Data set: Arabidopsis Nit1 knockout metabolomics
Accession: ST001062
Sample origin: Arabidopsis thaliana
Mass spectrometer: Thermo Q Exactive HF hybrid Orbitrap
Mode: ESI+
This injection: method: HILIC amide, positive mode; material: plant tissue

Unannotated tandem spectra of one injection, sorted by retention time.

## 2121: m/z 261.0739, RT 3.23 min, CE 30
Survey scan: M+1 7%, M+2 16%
81.0332; 0.285
99.0442; 0.268
119.1409; 0.200
261.0754; 1.000

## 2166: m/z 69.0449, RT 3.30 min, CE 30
69.0449; 1.000

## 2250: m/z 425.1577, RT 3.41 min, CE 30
82.9094; 0.006
129.0795; 0.007
184.0741; 0.031
248.7879; 0.008
263.0323; 0.027
284.2697; 0.008
313.9255; 0.006
362.7640; 0.007
367.1365; 0.032
425.1582; 1.000

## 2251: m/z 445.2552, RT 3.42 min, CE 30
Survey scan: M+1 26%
59.0607; 1.000

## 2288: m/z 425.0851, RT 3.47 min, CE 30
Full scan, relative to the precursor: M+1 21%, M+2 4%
184.0737; 0.144
251.0822; 0.038
367.1361; 0.229
425.0856; 1.000

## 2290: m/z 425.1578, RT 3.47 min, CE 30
112.0755; 0.005
135.0794; 0.005
163.1633; 0.005
184.0737; 0.034
215.8222; 0.018
367.1347; 0.048
375.1500; 0.005
425.1561; 1.000

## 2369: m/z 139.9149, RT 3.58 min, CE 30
94.0650; 0.549
112.0758; 0.711
114.9177; 0.483
125.0232; 1.000

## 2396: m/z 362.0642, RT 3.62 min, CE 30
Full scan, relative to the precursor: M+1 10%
53.9228; 0.092
57.0703; 0.098
198.1604; 0.089
327.2876; 0.191
362.0647; 1.000

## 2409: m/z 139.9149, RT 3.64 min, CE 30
94.0650; 1.000
125.0238; 0.937

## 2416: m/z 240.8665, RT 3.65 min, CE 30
139.9148; 1.000
165.0912; 0.025
167.0700; 0.026

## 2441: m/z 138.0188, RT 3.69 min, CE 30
94.0652; 1.000
95.0494; 0.047
105.0449; 0.022
110.0600; 0.024
120.0445; 0.992
138.0188; 0.283

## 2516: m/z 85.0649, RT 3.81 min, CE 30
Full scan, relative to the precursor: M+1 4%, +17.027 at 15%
57.0533; 0.036
85.0650; 1.000

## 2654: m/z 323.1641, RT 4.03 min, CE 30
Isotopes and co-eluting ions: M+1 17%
84.0809; 1.000
164.0741; 0.698
323.1636; 0.637

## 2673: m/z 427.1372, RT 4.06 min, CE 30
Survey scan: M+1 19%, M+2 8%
63.9198; 0.032
265.0845; 1.000
265.1427; 0.059
304.2056; 0.039

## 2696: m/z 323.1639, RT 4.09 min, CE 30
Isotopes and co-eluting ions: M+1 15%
84.0809; 1.000
164.0741; 0.593
323.1637; 0.431

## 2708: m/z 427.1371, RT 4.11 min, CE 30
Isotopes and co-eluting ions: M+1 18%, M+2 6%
151.0759; 0.087
265.0839; 1.000
265.1417; 0.100
341.1032; 0.091

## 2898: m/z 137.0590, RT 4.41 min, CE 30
95.0435; 0.343
120.0393; 1.000

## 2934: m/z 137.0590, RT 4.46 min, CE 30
120.0391; 1.000

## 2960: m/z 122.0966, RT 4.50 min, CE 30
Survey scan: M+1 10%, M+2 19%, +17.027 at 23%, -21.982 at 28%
94.0652; 0.009
122.0966; 1.000

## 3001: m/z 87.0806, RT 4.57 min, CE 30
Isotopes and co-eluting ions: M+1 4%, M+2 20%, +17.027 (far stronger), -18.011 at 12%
69.0700; 1.000
87.0806; 0.448

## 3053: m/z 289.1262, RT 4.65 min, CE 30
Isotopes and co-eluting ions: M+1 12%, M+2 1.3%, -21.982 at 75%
127.0391; 0.022
289.1261; 1.000

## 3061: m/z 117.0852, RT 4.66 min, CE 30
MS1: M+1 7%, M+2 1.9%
75.0635; 0.012
89.0902; 0.097
107.1007; 0.014
117.0852; 1.000

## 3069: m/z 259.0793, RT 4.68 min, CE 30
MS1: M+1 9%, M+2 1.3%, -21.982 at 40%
259.0791; 1.000

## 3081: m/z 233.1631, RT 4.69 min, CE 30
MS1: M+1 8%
117.0852; 1.000

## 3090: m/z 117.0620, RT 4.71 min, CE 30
75.0634; 0.143
89.0902; 1.000
107.1010; 0.058

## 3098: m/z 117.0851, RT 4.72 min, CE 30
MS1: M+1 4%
75.0635; 0.013
89.0902; 0.109
107.1002; 0.006
117.0852; 1.000

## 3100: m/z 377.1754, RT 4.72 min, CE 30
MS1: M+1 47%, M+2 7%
117.0852; 1.000

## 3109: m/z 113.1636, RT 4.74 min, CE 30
70.0289; 1.000
96.0079; 0.707
96.0445; 0.268

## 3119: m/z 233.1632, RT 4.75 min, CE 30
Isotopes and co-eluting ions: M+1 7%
117.0852; 1.000

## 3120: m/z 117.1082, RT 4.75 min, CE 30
75.0634; 0.093
89.0903; 1.000
107.1011; 0.065

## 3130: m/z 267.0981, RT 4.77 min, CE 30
150.0551; 1.000
267.0981; 0.078

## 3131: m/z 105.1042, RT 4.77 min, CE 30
58.0653; 0.064
59.0688; 0.113
60.0811; 0.809
61.0844; 1.000

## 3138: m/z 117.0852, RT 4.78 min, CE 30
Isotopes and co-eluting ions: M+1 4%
50.9124; 0.007
89.0902; 0.100
117.0852; 1.000

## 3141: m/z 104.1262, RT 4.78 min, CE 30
58.0655; 0.069
59.0733; 0.023
60.0811; 1.000

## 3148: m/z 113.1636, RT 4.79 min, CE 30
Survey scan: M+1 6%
63.9760; 0.171
67.0544; 0.273
70.0289; 1.000
96.0083; 0.327

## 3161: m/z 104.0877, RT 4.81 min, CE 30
58.0654; 0.080
59.0733; 0.033
60.0811; 1.000

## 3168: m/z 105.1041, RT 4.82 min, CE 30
58.0656; 0.056
59.0688; 0.058
60.0811; 0.671
61.0844; 1.000

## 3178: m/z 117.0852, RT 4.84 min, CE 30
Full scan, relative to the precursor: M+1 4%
89.0901; 0.106
117.0851; 1.000

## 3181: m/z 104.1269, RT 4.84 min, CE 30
58.0654; 0.093
59.0733; 0.029
60.0811; 1.000

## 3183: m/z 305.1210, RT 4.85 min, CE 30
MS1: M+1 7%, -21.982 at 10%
143.0682; 0.016
305.1212; 1.000

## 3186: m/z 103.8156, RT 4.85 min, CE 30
58.0654; 0.078
59.0733; 0.023
60.0811; 1.000

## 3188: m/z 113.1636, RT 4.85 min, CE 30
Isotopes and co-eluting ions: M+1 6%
66.1156; 0.013
69.1374; 0.244
113.1635; 1.000

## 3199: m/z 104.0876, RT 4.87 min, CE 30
58.0655; 0.076
59.0733; 0.031
60.0811; 1.000

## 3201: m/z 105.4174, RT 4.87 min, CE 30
58.0656; 0.066
59.0688; 0.073
60.0811; 0.717
61.0844; 1.000

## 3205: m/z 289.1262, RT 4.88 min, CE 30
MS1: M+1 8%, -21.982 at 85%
127.0390; 0.029
289.1260; 1.000

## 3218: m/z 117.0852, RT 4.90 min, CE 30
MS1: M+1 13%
75.0633; 0.007
89.0904; 0.070
101.9876; 0.006
107.1012; 0.010
117.0852; 1.000

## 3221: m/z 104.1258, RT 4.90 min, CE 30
58.0655; 0.083
59.0733; 0.028
60.0811; 1.000

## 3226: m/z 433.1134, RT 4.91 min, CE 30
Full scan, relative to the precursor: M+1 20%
287.0552; 1.000

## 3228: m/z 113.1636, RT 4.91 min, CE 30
62.8966; 0.801
66.0464; 1.000

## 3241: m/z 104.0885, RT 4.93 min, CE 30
58.0655; 0.085
59.0733; 0.027
60.0811; 1.000

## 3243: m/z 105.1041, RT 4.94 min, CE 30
58.0655; 0.056
59.0689; 0.077
60.0811; 0.717
61.0844; 1.000

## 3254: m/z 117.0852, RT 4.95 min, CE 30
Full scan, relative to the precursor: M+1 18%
59.0495; 0.009
71.0689; 0.006
89.0902; 0.092
107.1009; 0.026
117.0852; 1.000

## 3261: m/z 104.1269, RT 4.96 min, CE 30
58.0655; 0.080
59.0734; 0.021
60.0811; 1.000

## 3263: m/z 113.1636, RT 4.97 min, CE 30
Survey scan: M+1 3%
69.1375; 0.250
113.1636; 1.000

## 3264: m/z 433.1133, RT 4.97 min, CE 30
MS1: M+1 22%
287.0552; 1.000

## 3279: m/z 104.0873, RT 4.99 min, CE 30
58.0655; 0.086
59.0733; 0.024
60.0811; 1.000

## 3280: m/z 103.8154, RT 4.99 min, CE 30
58.0655; 0.088
59.0733; 0.030
60.0811; 1.000

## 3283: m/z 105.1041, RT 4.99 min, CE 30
58.0655; 0.048
59.0689; 0.091
60.0811; 0.728
61.0788; 0.128
61.0844; 1.000

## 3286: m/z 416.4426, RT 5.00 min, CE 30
55.4145; 0.406
65.9727; 0.435
69.2370; 0.400
73.2755; 0.434
74.7283; 0.437
79.5151; 0.485
119.0856; 1.000
319.2354; 0.470

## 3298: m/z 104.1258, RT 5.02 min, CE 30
58.0655; 0.093
59.0734; 0.026
60.0811; 1.000

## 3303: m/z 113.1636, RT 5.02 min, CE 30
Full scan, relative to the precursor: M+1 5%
66.1156; 0.012
69.1374; 0.243
113.1636; 1.000

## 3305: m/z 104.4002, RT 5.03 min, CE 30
58.0655; 0.084
59.0733; 0.032
60.0811; 1.000

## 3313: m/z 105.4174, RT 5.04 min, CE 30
58.0654; 0.072
59.0688; 0.070
60.0811; 0.711
61.0844; 1.000

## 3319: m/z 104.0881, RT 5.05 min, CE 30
58.0655; 0.092
59.0734; 0.031
60.0811; 1.000

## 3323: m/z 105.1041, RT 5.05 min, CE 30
58.0655; 0.058
59.0688; 0.083
60.0811; 0.661
61.0844; 1.000

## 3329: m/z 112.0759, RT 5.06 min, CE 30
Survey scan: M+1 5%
70.0653; 1.000

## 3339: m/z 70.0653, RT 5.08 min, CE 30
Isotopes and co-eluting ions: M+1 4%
68.0496; 0.017
70.0653; 1.000

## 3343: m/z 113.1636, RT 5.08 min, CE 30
54.0241; 0.096
70.0652; 0.575
71.0685; 1.000
96.0811; 0.109

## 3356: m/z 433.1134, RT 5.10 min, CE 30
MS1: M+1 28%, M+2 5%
287.0552; 1.000

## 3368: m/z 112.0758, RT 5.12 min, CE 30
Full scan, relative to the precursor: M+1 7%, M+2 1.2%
70.0653; 1.000

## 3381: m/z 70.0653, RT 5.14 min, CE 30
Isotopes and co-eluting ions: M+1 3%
68.0497; 0.017
70.0653; 1.000

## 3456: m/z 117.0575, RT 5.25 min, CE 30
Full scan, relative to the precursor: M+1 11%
66.0467; 0.018
89.0387; 0.012
90.0465; 0.067
117.0574; 1.000

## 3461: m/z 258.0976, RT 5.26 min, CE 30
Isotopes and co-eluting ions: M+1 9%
96.0445; 1.000

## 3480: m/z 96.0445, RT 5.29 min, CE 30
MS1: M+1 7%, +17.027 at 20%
68.0497; 0.039
96.0445; 1.000

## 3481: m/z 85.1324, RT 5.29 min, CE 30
54.8984; 0.087
55.0184; 0.134
57.0337; 1.000
57.0531; 0.146

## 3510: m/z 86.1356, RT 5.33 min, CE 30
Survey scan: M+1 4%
58.0655; 1.000
69.0337; 0.481
69.0701; 0.298

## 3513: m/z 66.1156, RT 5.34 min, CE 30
62.0874; 0.020
66.1156; 1.000

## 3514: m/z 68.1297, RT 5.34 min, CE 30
66.1156; 1.000
68.1296; 0.040

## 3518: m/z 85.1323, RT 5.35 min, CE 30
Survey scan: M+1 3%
66.1156; 0.499
68.1296; 1.000
85.1323; 0.445

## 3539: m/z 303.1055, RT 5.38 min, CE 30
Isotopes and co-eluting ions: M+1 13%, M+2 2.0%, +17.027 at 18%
70.0652; 0.005
112.0760; 0.014
113.0792; 0.011
140.0710; 0.006
158.0809; 0.007
159.0849; 0.008
240.0518; 0.014
303.1053; 1.000

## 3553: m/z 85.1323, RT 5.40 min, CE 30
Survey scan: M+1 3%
58.9618; 0.942
81.0837; 1.000

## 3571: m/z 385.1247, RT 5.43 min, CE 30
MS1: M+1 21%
69.0337; 0.185
179.1099; 1.000
201.0540; 0.172
238.9386; 0.146

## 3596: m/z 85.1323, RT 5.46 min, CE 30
55.0184; 0.162
57.0338; 1.000
77.9557; 0.063

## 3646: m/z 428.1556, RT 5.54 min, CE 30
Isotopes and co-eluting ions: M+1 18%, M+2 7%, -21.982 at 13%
70.0653; 0.022
88.0758; 1.000
179.1102; 0.043

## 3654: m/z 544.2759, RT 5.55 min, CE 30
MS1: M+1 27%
70.0653; 0.023
88.0758; 1.000

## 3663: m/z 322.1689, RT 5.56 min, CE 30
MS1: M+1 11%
88.0758; 1.000
189.0946; 0.045
235.1002; 0.083

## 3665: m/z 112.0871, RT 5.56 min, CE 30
70.0653; 1.000

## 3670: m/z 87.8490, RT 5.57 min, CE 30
68.0497; 0.025
70.0653; 1.000

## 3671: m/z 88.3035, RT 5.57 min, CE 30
68.0498; 0.031
70.0653; 1.000

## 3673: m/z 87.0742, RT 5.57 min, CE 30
70.0653; 1.000

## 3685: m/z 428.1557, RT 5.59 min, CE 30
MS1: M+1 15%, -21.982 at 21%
70.0653; 0.023
88.0758; 1.000

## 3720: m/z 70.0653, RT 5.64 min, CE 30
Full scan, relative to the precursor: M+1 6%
68.0497; 0.022
70.0653; 1.000

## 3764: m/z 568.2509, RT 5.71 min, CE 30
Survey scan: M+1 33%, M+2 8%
112.0506; 1.000

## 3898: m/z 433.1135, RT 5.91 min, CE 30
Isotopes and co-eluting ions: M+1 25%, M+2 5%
287.0551; 1.000

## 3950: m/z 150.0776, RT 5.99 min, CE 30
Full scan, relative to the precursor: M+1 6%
150.0553; 0.006
150.0776; 1.000
150.0996; 0.005
150.1065; 0.008

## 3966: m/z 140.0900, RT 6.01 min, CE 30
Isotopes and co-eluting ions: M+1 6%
96.0446; 0.005
97.0842; 0.066
113.0791; 0.020
140.0899; 1.000

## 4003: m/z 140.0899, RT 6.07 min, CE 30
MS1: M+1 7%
97.0841; 0.067
113.0786; 0.018
140.0899; 1.000

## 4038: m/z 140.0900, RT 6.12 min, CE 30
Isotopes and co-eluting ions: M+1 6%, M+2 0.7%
97.0842; 0.063
113.0792; 0.023
140.0899; 1.000

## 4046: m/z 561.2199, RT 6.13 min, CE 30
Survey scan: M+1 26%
60.0560; 1.000

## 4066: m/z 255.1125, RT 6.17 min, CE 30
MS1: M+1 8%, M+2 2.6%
60.0559; 1.000
124.0395; 0.079
132.0479; 0.021

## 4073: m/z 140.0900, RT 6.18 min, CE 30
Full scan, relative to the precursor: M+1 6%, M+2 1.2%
97.0840; 0.061
113.0791; 0.025
140.0899; 1.000

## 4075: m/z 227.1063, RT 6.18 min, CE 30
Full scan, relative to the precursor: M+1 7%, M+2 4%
196.0639; 1.000

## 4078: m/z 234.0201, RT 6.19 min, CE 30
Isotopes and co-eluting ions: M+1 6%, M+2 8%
136.0620; 0.039
234.0199; 1.000

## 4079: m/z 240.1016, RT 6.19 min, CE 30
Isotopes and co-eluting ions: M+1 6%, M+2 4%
196.0641; 1.000
240.1014; 0.343

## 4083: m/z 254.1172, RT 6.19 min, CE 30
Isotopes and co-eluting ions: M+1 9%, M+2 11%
59.0607; 1.000

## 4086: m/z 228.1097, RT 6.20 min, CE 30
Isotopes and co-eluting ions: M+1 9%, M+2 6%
196.0640; 0.205
197.0669; 1.000

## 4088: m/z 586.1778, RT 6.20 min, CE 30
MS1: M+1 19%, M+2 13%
196.0641; 1.000
391.1206; 0.056

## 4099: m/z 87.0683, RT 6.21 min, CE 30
50.9886; 0.809
54.9368; 1.000
68.6412; 0.937
79.3060; 0.793

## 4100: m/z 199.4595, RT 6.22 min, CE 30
71.0685; 0.089
100.0760; 0.274
101.0793; 1.000
110.0068; 0.079
115.0951; 0.476
155.0367; 0.114

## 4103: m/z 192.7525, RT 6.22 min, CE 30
105.0700; 0.701
118.9077; 0.559
161.0594; 1.000
186.1738; 0.501

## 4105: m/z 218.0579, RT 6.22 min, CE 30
114.0911; 1.000

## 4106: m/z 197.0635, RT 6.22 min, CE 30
100.0759; 0.020
101.0792; 0.052
115.0950; 0.025
153.0412; 0.010
197.0668; 1.000

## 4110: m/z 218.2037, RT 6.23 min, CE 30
114.0910; 1.000

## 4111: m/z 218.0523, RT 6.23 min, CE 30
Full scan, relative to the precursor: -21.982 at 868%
114.0913; 1.000

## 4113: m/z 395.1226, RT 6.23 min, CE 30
196.0643; 0.277
197.0673; 0.121
198.0598; 1.000
199.0628; 0.100
200.0632; 0.209

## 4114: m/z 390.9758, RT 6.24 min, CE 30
196.0641; 1.000

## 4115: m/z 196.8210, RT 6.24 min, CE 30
71.0687; 0.084
100.0758; 0.374
101.0793; 1.000
115.0950; 0.454
153.0415; 0.141

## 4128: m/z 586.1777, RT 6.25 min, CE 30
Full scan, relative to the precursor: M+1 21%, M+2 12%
196.0641; 1.000
391.1209; 0.079
